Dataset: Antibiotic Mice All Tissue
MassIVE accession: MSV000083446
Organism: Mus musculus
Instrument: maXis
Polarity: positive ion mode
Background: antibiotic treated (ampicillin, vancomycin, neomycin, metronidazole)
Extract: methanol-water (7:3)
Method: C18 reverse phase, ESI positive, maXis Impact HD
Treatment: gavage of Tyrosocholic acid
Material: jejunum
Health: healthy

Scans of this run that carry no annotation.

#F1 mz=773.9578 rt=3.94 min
[
462.2736:20%;
463.2766:6%;
480.2846:100%;
481.2877:28%;
482.2863:9%;
498.2956:24%;
499.2987:7%;
516.3063:8%
]

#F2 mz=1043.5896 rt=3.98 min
[
302.2133:4%;
462.2769:13%;
480.2265:11%;
480.2842:100%;
481.2827:21%;
482.2739:5%;
498.2934:30%;
499.2952:9%;
516.3067:24%;
517.3218:7%;
518.3139:7%;
525.2865:5%;
528.2897:4%;
528.3165:5%;
529.3354:4%;
530.2919:6%;
531.3348:4%;
532.3063:9%;
533.2887:14%;
534.2817:11%;
538.2875:15%;
539.2916:5%;
540.2780:5%;
541.2737:6%;
545.3306:5%;
1031.6083:39%;
1032.6055:30%;
1033.6067:14%;
1034.6018:8%
]

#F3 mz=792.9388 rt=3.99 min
[
116.0731:5%;
126.0247:5%;
274.2095:9%;
279.1552:4%;
279.1795:13%;
338.2607:4%;
462.2753:29%;
463.2734:15%;
464.2882:4%;
480.2230:8%;
480.2835:100%;
481.2915:21%;
482.2789:6%;
498.2914:15%;
516.2922:5%;
549.2850:4%;
549.3367:5%;
556.2376:14%;
559.3707:4%
]

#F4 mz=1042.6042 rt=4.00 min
[
195.0013:4%;
456.3021:5%;
462.2686:20%;
463.2614:7%;
480.2812:100%;
481.2863:29%;
482.2822:11%;
498.2132:4%;
498.2980:36%;
499.2969:10%;
500.2983:7%;
516.3008:22%;
517.3104:11%;
518.2707:5%;
518.3083:12%;
528.3113:6%;
529.2875:8%;
531.3083:5%;
532.2875:29%;
533.2737:16%;
533.3370:8%;
534.2925:6%;
537.3287:4%;
538.2900:16%;
539.2976:7%;
540.2646:7%;
541.2729:6%;
541.3527:12%;
542.2737:8%;
556.2435:4%;
787.9387:5%;
793.9378:5%;
1031.5975:30%;
1032.6117:19%;
1033.6056:9%;
1034.6318:5%
]

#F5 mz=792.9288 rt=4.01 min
[
126.0240:8%;
203.1111:4%;
274.2168:20%;
275.2169:7%;
276.1718:11%;
279.1719:8%;
337.2589:7%;
355.2542:10%;
462.2711:28%;
463.2656:5%;
480.2824:100%;
481.2867:28%;
482.2718:6%;
498.2857:14%;
499.2957:6%;
538.2830:5%;
548.2919:4%;
551.2876:5%;
556.2454:5%;
559.3501:6%
]

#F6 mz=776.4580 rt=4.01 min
[
126.0235:4%;
462.2720:21%;
463.2758:7%;
480.2831:100%;
481.2853:32%;
482.2822:9%;
498.2934:24%;
499.2955:8%;
516.3043:9%
]

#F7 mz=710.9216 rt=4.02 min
[
126.0022:10%;
126.0274:10%;
161.1380:8%;
187.1105:6%;
213.1639:6%;
229.1619:11%;
276.1367:7%;
337.2524:10%;
338.2645:6%;
356.2723:6%;
381.2269:6%;
382.2383:6%;
383.2327:10%;
384.2288:7%;
385.1992:9%;
385.2667:12%;
388.2620:16%;
389.2460:19%;
390.2259:59%;
391.2469:7%;
393.2358:7%;
394.2180:7%;
395.2407:6%;
396.2499:6%;
450.2603:12%;
450.2973:6%;
451.2921:6%;
462.2774:34%;
463.2783:16%;
480.2398:11%;
480.2883:100%;
481.2935:27%;
482.2901:9%;
498.3005:12%;
499.2959:6%;
529.2906:11%
]

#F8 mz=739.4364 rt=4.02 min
[
86.0993:5%;
126.0235:20%;
200.1148:5%;
243.1593:6%;
247.1084:5%;
319.2080:5%;
332.6750:5%;
337.2518:6%;
355.2233:5%;
441.2231:5%;
442.2471:7%;
442.3026:6%;
444.3281:6%;
445.2172:5%;
445.2548:5%;
446.2784:78%;
447.2578:17%;
448.2638:16%;
451.2299:6%;
454.2333:6%;
454.2802:8%;
456.2374:5%;
456.3382:5%;
462.2645:18%;
463.2775:9%;
464.2784:7%;
471.2735:10%;
480.2813:100%;
481.2858:43%;
482.2854:14%;
484.8172:5%;
498.2879:21%;
500.3005:6%;
513.2717:6%;
551.2492:5%;
589.3193:8%
]

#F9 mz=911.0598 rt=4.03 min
[
203.1067:4%;
275.1761:8%;
275.2120:31%;
276.2121:5%;
390.2238:6%;
391.1948:7%;
394.2133:6%;
395.1906:4%;
398.2186:9%;
462.2071:5%;
462.2761:18%;
463.2694:5%;
464.2714:5%;
480.2840:100%;
481.2847:43%;
482.2848:12%;
494.2754:4%;
496.2366:4%;
498.2970:23%;
499.2993:11%;
516.3052:11%;
650.8482:4%;
653.3988:10%;
655.9192:4%;
772.5099:4%;
789.4697:5%;
789.9316:4%;
790.5123:54%;
791.4201:4%;
791.5237:16%;
792.5154:18%;
847.1652:5%
]

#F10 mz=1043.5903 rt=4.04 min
[
204.0920:9%;
313.1904:7%;
357.2514:8%;
462.2674:7%;
462.2941:10%;
463.2625:7%;
480.2820:100%;
481.2908:26%;
482.2511:10%;
482.2810:10%;
498.2978:49%;
499.2805:9%;
499.3162:7%;
514.2951:9%;
516.3011:20%;
517.3217:19%;
528.2365:7%;
528.3337:8%;
529.3470:8%;
530.2375:8%;
531.3030:11%;
532.2888:22%;
533.2716:16%;
536.3199:9%;
538.2998:22%;
539.2838:14%;
540.2986:10%;
542.2720:10%;
549.3210:8%;
793.4304:8%;
1029.5912:8%;
1031.6228:41%;
1032.5815:23%;
1032.6445:28%;
1033.6483:9%;
1034.5913:7%
]

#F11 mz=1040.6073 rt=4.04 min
[
416.8041:6%;
447.2711:6%;
462.2644:12%;
463.2968:8%;
480.2275:15%;
480.2837:100%;
481.2824:28%;
482.2951:15%;
498.2951:29%;
499.2860:6%;
499.3209:7%;
500.3002:9%;
502.2957:6%;
514.2855:7%;
516.3075:32%;
517.3082:12%;
523.3198:8%;
524.3002:8%;
526.2728:6%;
528.2823:9%;
528.3869:6%;
529.8041:6%;
531.3014:6%;
532.2827:14%;
533.3064:9%;
534.3167:7%;
535.2858:6%;
536.2814:6%;
538.2964:28%;
539.2854:10%;
541.2856:6%;
1031.6139:39%;
1032.6287:24%;
1033.6179:10%;
1034.6206:13%;
1036.0861:6%
]

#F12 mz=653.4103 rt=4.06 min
[
126.0242:8%;
275.2086:100%;
276.2105:15%;
337.2570:4%;
355.2644:6%;
462.2721:18%;
463.2684:7%;
480.2826:45%;
481.2836:12%;
498.2943:10%
]
